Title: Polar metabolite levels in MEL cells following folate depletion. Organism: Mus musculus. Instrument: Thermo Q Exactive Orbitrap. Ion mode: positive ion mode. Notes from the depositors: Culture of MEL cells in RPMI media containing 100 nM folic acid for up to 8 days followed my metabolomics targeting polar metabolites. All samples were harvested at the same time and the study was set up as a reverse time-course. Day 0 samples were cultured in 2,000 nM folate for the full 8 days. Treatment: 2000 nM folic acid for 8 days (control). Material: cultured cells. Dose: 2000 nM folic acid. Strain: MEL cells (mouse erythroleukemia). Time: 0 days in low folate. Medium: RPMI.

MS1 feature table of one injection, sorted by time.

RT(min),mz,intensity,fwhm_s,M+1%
1.58,337.273,2.8e5,6,-
1.60,880.586,8.4e5,7,47
1.60,786.524,8.1e5,16,-
1.60,722.509,7.9e5,11,-
1.60,788.544,7.8e5,6,-
1.60,762.527,7.7e5,6,-
1.60,627.533,7.6e5,7,-
1.60,625.518,7.0e5,10,-
1.60,749.528,6.6e5,6,-
1.60,928.589,5.9e5,6,-
1.60,663.452,5.0e5,6,-
1.60,603.534,4.2e5,6,-
1.60,852.556,4.2e5,7,-
1.60,930.604,3.1e5,6,73
1.60,465.376,3.1e5,7,-
1.60,536.503,2.4e5,7,18
1.60,502.340,1.8e5,9,-
1.60,388.292,1.6e5,6,-
1.60,532.352,1.5e5,10,-
1.60,523.471,1.4e5,4,-
1.60,342.299,1.4e5,4,-
1.60,341.304,1.2e5,4,-
1.60,338.276,1.1e5,4,-
1.60,429.372,3.0e5,7,16
1.60,520.355,5.8e4,7,-
1.62,860.614,8.4e5,9,52
1.62,858.596,7.5e5,9,-
1.62,734.496,7.1e5,9,63
1.62,79.840,6.9e5,6,-
1.62,78.279,6.7e5,6,-
1.62,748.522,5.7e5,6,-
1.62,92.508,4.6e5,7,-
1.62,538.519,4.4e5,11,35
1.62,900.558,4.2e5,6,-
1.62,862.627,3.9e5,9,-
1.62,517.387,3.7e5,7,15
1.62,549.488,3.0e5,6,-
1.62,651.534,3.0e5,7,-
1.62,78.390,2.8e5,7,-
1.62,546.366,2.4e5,6,-
1.62,85.170,2.2e5,6,-
1.62,503.372,2.1e5,13,-
1.62,413.265,2.0e5,10,-
1.62,533.382,1.9e5,4,112
1.62,480.368,1.8e5,6,-
1.62,445.329,1.8e5,4,-
1.62,492.362,1.7e5,4,-
1.62,300.217,1.5e5,6,-
1.63,458.313,8.0e4,6,-
1.63,487.377,7.5e4,6,-
1.63,530.372,6.6e4,11,-
1.63,488.324,5.9e4,7,-
1.65,798.598,7.9e5,16,74
1.65,610.183,6.0e5,9,56
1.65,796.582,5.9e5,10,-
1.65,81.504,5.7e5,29,-
1.65,684.201,5.6e5,7,56
1.65,78.503,5.1e5,7,-
1.65,91.743,4.9e5,9,-
1.65,726.505,4.9e5,14,-
1.65,84.731,4.3e5,7,-
1.65,85.842,3.9e5,10,-
1.65,531.403,3.9e5,7,20
1.65,87.174,3.4e5,9,-
1.65,90.066,3.0e5,11,-
1.65,822.597,2.6e5,6,-
1.65,369.351,2.5e5,9,-
1.65,519.042,2.1e5,4,-
1.65,519.711,2.0e5,4,-
1.65,462.353,1.8e5,4,-
1.65,356.279,1.7e5,4,-
1.65,484.365,1.7e5,4,-
1.65,471.339,1.5e5,6,-
1.65,548.393,1.2e5,6,78
1.65,511.439,1.1e5,11,-
1.65,519.377,6.8e4,7,-
1.65,539.163,6.1e4,7,-
1.65,494.441,5.9e4,6,-
1.67,821.622,7.6e5,14,77
1.67,794.566,7.5e5,11,-
1.67,804.609,6.9e5,10,-
1.67,740.556,6.4e5,10,-
1.67,800.577,6.3e5,13,-
1.67,798.634,6.2e5,19,-
1.67,84.395,5.8e5,16,-
1.67,87.287,5.7e5,11,-
1.67,86.951,5.7e5,9,-
1.67,526.431,5.5e5,10,-
1.67,726.541,5.0e5,21,-
1.67,87.509,4.9e5,29,-
1.67,81.282,4.7e5,11,-
1.67,82.951,4.6e5,10,-
1.67,820.582,4.2e5,11,-
1.67,86.727,4.1e5,6,-
1.67,79.952,4.0e5,10,-
1.67,81.617,3.9e5,6,-
1.67,758.220,3.7e5,10,-
1.67,728.555,3.6e5,16,-
1.67,89.953,3.0e5,10,-
1.67,87.063,2.4e5,9,-
1.67,450.414,2.2e5,14,-
1.67,334.331,2.0e5,4,-
1.67,546.399,1.6e5,13,-
1.67,440.340,1.6e5,4,-
1.67,384.771,1.6e5,4,-
1.67,458.347,2.1e5,11,27
1.67,463.129,6.2e4,7,-
1.69,769.554,8.4e5,20,-
1.69,701.557,8.3e5,19,-
1.69,752.519,8.0e5,14,68
1.69,528.410,7.5e5,10,-
1.69,812.670,6.9e5,19,-
1.69,790.621,6.8e5,17,-
1.69,83.067,5.9e5,10,-
1.69,750.564,5.8e5,9,-
1.69,84.619,5.8e5,37,-
1.69,798.562,4.5e5,9,-
1.69,496.420,4.5e5,9,-
1.69,482.404,4.5e5,14,36
1.69,828.551,4.4e5,9,-
1.69,419.372,4.2e5,10,-
1.69,488.358,3.9e5,14,-
1.69,650.475,3.8e5,10,-
1.69,452.394,3.8e5,14,18
1.69,81.169,3.4e5,13,-
1.69,542.426,3.3e5,9,-
1.69,540.446,3.1e5,10,-
1.69,498.399,2.9e5,10,-
1.69,371.100,2.7e5,7,-
1.69,82.727,2.5e5,6,-
1.69,543.429,2.1e5,6,-
1.69,502.373,1.8e5,11,-
1.69,377.326,1.7e5,4,-
1.69,449.326,1.7e5,4,-
1.69,297.082,1.4e5,7,-
1.70,510.436,3.8e5,11,-
1.70,447.316,2.5e5,6,-
1.70,402.258,2.4e5,11,-
1.70,405.300,8.1e4,10,-
1.70,493.352,5.7e4,7,-
1.72,572.435,6.2e5,10,-
1.72,184.073,5.9e5,17,-
1.72,421.231,5.4e5,6,10
1.72,424.362,5.1e5,13,44
1.72,400.281,4.7e5,10,-
1.72,736.576,4.5e5,19,-
1.72,664.527,4.4e5,9,-
1.72,335.010,4.1e5,7,-
1.72,392.345,3.9e5,14,-
1.72,466.409,3.7e5,10,14
1.72,644.492,3.4e5,7,-
1.72,443.276,3.3e5,9,-
1.72,513.366,3.2e5,10,-
1.72,729.590,2.9e5,9,-
1.72,469.392,2.1e5,7,-
1.72,527.434,1.9e5,4,-
1.72,416.240,1.7e5,3,-
1.72,488.335,1.5e5,4,-
1.72,451.354,1.5e5,7,-
1.72,432.368,1.4e5,9,-
1.72,486.318,1.4e5,10,-
1.72,415.245,2.9e5,13,-
1.72,514.394,2.2e5,9,-
1.72,414.320,1.0e5,10,-
1.72,422.290,7.4e4,13,-
1.72,474.345,6.6e4,10,-
1.72,392.373,6.4e4,21,-
1.74,396.331,8.2e5,13,-
1.74,484.384,7.9e5,10,19
1.74,752.556,5.6e5,14,-
1.74,391.073,4.6e5,7,-
1.74,91.743,4.4e5,14,-
1.74,388.211,4.1e5,13,-
1.74,650.438,4.1e5,17,-
1.74,438.378,3.8e5,17,-
1.74,364.342,3.7e5,13,16
1.74,350.326,3.6e5,13,-
1.74,689.557,3.5e5,7,-
1.74,489.356,3.5e5,16,-
1.74,371.182,3.2e5,6,-
1.74,417.357,3.1e5,10,-
1.74,366.321,3.0e5,11,-
1.74,414.232,2.8e5,6,-
1.74,470.368,2.6e5,9,-
1.74,837.544,2.5e5,9,-
1.74,354.336,2.5e5,6,-
1.74,511.350,2.3e5,9,-
1.74,410.374,2.3e5,4,-
1.74,460.399,1.9e5,6,-
1.74,457.303,1.8e5,6,-
1.74,85.953,1.8e5,10,-
1.74,427.312,1.8e5,4,-
1.74,389.111,1.6e5,10,-
1.74,406.388,1.5e5,4,-
1.74,485.287,1.5e5,6,-
1.74,317.304,1.3e5,6,-
1.75,512.415,5.3e5,11,30
1.75,454.373,3.6e5,9,-
1.75,532.384,2.2e5,10,-
1.75,399.207,5.9e4,7,-
1.75,405.357,5.9e4,7,-
1.75,499.403,5.8e4,6,-
1.76,468.389,6.1e5,10,-
1.76,279.158,5.1e5,23,-
1.76,550.350,4.8e5,10,-
1.76,702.539,4.8e5,11,-
1.76,762.528,4.7e5,9,-
1.76,378.357,4.0e5,15,-
1.76,336.310,3.9e5,11,9
1.76,410.347,3.6e5,10,13
1.76,529.414,1.8e5,10,-
1.76,451.250,1.6e5,4,-
1.76,547.399,1.6e5,10,-
1.76,399.393,1.4e5,6,-
1.76,293.174,1.4e5,3,-
1.77,349.294,6.2e4,6,-
1.77,322.295,6.1e4,13,-
1.79,115.075,6.4e5,14,-
1.79,464.431,5.2e5,13,-
1.79,394.352,4.8e5,17,-
1.79,880.586,3.7e5,7,-
1.79,556.441,3.6e5,11,-
1.79,788.543,3.4e5,10,-
1.79,700.526,3.1e5,26,-
1.79,331.001,3.0e5,10,-
1.79,85.846,2.9e5,9,-
1.79,87.287,2.9e5,9,-
1.79,316.320,2.8e5,23,-
1.79,378.321,2.7e5,4,-
1.79,409.280,2.7e5,9,-
1.79,397.335,2.6e5,6,-
1.79,432.250,2.5e5,10,-
1.79,81.617,2.3e5,7,-
1.79,283.151,2.2e5,9,-
1.79,382.316,2.1e5,11,-
1.79,441.361,2.0e5,10,-
1.79,413.323,1.9e5,14,-
1.79,437.206,1.9e5,4,-
1.79,446.274,1.7e5,9,-
1.79,382.295,1.6e5,4,-
1.79,538.387,1.6e5,9,-
1.79,430.279,1.5e5,6,-
1.79,305.268,1.4e5,6,-
1.79,538.423,1.4e5,4,-
1.79,424.305,1.4e5,4,-
1.79,315.122,3.7e5,9,13
1.79,406.352,3.5e5,15,-
1.79,437.312,2.5e5,9,-
1.79,344.315,7.2e4,13,-
1.79,396.295,7.2e4,10,-
1.79,319.283,7.0e4,11,-
1.81,304.175,7.8e5,7,-
1.81,585.270,7.1e5,17,50
1.81,327.007,6.9e5,11,-
1.81,329.004,6.8e5,10,-
1.81,352.305,6.3e5,15,-
1.81,372.065,5.8e5,8,-
1.81,601.334,5.7e5,21,-
1.81,422.383,5.3e5,14,33
1.81,524.298,4.2e5,8,44
1.81,526.313,4.1e5,10,-
1.81,374.062,4.1e5,9,-
1.81,722.509,3.9e5,7,-
1.81,376.175,3.6e5,7,-
1.81,324.216,3.3e5,8,-
1.81,530.287,3.2e5,7,-
1.81,392.254,3.1e5,10,-
1.81,314.146,3.0e5,13,-
1.81,426.342,2.3e5,11,-
1.81,404.206,2.2e5,13,-
1.81,548.371,2.2e5,7,-
1.81,542.323,2.0e5,14,-
1.81,432.237,2.0e5,4,-
1.81,338.290,1.8e5,9,-
1.81,442.337,1.7e5,4,-
1.81,508.303,1.7e5,6,-
1.81,505.411,1.6e5,7,-
1.81,304.299,1.6e5,6,-
1.81,376.059,1.5e5,7,-
1.82,377.214,2.1e5,9,-
1.82,490.375,1.0e5,10,-
1.82,387.193,7.5e4,13,-
1.82,333.299,5.7e4,14,-
1.84,550.386,5.5e5,17,-
1.84,356.352,5.0e5,20,-
1.84,568.339,4.6e5,17,-
1.84,546.354,4.4e5,13,-
1.84,481.312,2.4e5,13,-
1.84,384.295,2.4e5,10,-
1.84,623.317,2.3e5,6,-
1.84,341.172,2.0e5,9,-
1.84,267.195,1.9e5,4,-
1.84,390.212,1.9e5,9,-
1.84,400.305,1.7e5,14,-
1.84,465.433,1.7e5,16,-
1.84,398.290,1.6e5,7,-
1.84,540.330,1.6e5,10,-
1.84,294.227,1.5e5,4,-
1.84,370.294,1.5e5,11,-
1.84,389.215,1.4e5,10,-
1.84,322.237,1.4e5,4,-
1.84,294.206,1.3e5,3,-
1.84,356.243,5.9e5,7,27
1.84,332.149,4.5e5,11,11
1.84,466.329,4.0e5,17,-
1.84,311.185,4.0e5,7,12
1.84,321.143,2.5e5,7,-
1.84,315.177,1.7e5,9,-
1.84,374.217,1.7e5,10,-
1.84,415.210,9.3e4,14,-
1.84,448.290,7.8e4,11,-
1.84,418.280,6.9e4,10,-
1.84,386.253,6.6e4,11,-
1.84,416.204,6.4e4,7,-
1.84,297.242,6.0e4,10,-
1.84,407.336,6.0e4,9,-
1.86,583.324,6.8e5,17,-
1.86,544.339,6.8e5,16,35
1.86,498.282,6.6e5,14,-
1.86,149.060,5.9e5,16,-
1.86,290.142,5.2e5,6,-
1.86,599.318,5.1e5,16,-
1.86,581.307,5.1e5,17,-
1.86,361.184,3.7e5,10,-
1.86,577.518,3.1e5,7,-
1.86,330.263,3.0e5,15,-
1.86,284.185,2.9e5,4,-
1.86,363.310,2.8e5,13,-
1.86,506.360,2.7e5,9,16
1.86,460.269,2.7e5,24,-
1.86,378.265,2.4e5,13,-
1.86,418.243,2.3e5,7,-
1.86,536.371,2.3e5,6,23
1.86,496.377,2.3e5,17,-
1.86,360.310,2.3e5,10,-
1.86,335.278,2.3e5,13,-
1.86,502.292,2.1e5,4,-
1.86,464.284,2.0e5,16,30
1.86,795.571,1.8e5,6,-
1.86,389.249,1.8e5,9,-
1.86,452.249,1.7e5,3,-
1.86,313.273,1.6e5,10,-
1.86,340.248,1.6e5,6,-
1.86,511.359,1.4e5,11,-
1.86,377.233,1.3e5,13,-
1.86,340.292,1.3e5,7,-
1.86,528.272,6.7e4,10,-
1.86,423.275,6.5e4,13,-
1.88,480.308,7.4e5,16,-
1.88,480.344,6.8e5,17,31
1.88,814.686,5.2e5,66,-
1.88,570.354,4.8e5,14,-
1.88,256.181,3.7e5,9,-
1.88,372.238,3.2e5,14,-
1.88,348.201,3.1e5,13,-
1.88,362.217,2.9e5,13,-
1.88,274.164,2.5e5,7,-
1.88,288.253,2.1e5,16,-
1.88,397.271,1.9e5,17,-
1.88,621.301,1.9e5,6,-
1.88,320.170,1.9e5,11,-
1.88,308.279,1.8e5,4,-
1.88,330.227,1.7e5,11,-
1.88,332.279,1.6e5,14,-
1.88,324.274,1.6e5,6,-
1.88,300.180,1.6e5,3,-
1.88,404.264,1.5e5,11,-
1.88,277.199,1.5e5,6,-
1.88,374.253,1.5e5,9,-
1.88,467.332,1.4e5,10,-
1.88,434.338,1.4e5,10,-
1.88,328.211,1.4e5,4,-
1.88,420.259,1.4e5,10,43
1.88,402.247,1.4e5,6,-
1.88,352.321,1.4e5,6,-
1.88,395.355,1.4e5,4,-
1.88,399.357,1.3e5,6,-
1.88,445.287,1.3e5,4,-
1.89,510.392,7.7e5,19,46
1.89,330.336,5.3e5,22,31
1.89,438.297,5.2e5,13,-
1.89,329.279,4.0e5,10,-
1.89,370.222,7.0e4,9,-
1.89,342.227,6.9e4,20,-
1.89,335.222,6.8e4,13,-
1.89,436.254,5.8e4,9,-
1.91,158.154,7.7e5,35,-
1.91,482.324,6.5e5,17,29
1.91,510.355,5.6e5,14,-
1.91,191.164,4.9e5,6,-
1.91,360.237,2.8e5,11,-
1.91,494.360,2.8e5,13,-
1.91,270.206,2.3e5,9,-
1.91,309.227,2.2e5,10,-
1.91,328.321,2.0e5,17,-
1.91,547.358,2.0e5,10,-
1.91,280.175,1.9e5,7,-
1.91,455.296,1.9e5,9,-
1.91,372.222,1.6e5,6,-
1.91,318.227,1.6e5,11,-
